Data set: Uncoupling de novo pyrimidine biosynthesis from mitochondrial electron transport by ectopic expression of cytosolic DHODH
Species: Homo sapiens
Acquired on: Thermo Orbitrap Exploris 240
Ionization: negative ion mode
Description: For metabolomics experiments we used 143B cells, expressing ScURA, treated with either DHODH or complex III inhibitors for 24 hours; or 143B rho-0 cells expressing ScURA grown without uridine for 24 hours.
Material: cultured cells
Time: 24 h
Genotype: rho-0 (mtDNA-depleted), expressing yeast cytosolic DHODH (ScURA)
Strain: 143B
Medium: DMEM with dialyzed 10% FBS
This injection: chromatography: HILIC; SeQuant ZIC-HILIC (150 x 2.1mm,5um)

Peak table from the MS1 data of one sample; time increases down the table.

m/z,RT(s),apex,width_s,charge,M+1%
258.913,1139,1.8e5,4,-,-
226.865,1140,4.5e5,9,-,-
185.118,1140,2.7e5,25,-,-
268.925,1140,1.8e5,15,-,-
236.931,1141,1.5e5,9,-,-
131.071,1141,1.2e5,6,-,-
228.932,1143,7.4e5,89,-,-
199.000,1143,1.8e5,26,-,-
294.904,1144,2.5e5,8,-,-
162.982,1144,1.6e5,19,-,-
221.155,1144,1.4e5,7,-,-
122.968,1145,4.0e5,31,-,-
140.978,1145,2.8e5,35,-,-
162.960,1146,5.0e5,57,-,-
199.134,1146,2.3e5,8,-,-
244.906,1146,2.1e5,27,-,-
143.108,1146,1.4e5,17,-,-
213.186,1146,1.4e5,9,-,-
334.896,1147,3.0e5,43,-,-
157.123,1148,2.7e5,36,-,-
224.166,1149,1.7e5,6,-,-
84.009,1152,3.1e5,32,-,-
146.966,1152,2.3e5,22,-,-
166.994,1152,1.8e5,29,-,-
61.000,1153,7.4e5,10,-,-
143.071,1154,1.9e5,17,-,-
75.009,1155,7.0e5,30,-,-
226.865,1155,4.0e5,11,-,-
165.041,1155,1.8e5,12,-,-
162.982,1157,2.5e5,16,-,-
61.000,1158,6.9e5,5,-,-
271.228,1159,1.9e5,28,-,-
185.118,1160,2.2e5,18,-,-
74.025,1160,1.2e5,7,-,-
204.913,1161,2.1e5,47,-,-
80.012,1161,1.8e5,8,-,-
244.906,1163,2.6e5,9,-,-
140.978,1164,2.5e5,23,-,-
184.968,1164,1.9e5,9,-,-
143.108,1165,2.0e5,10,-,-
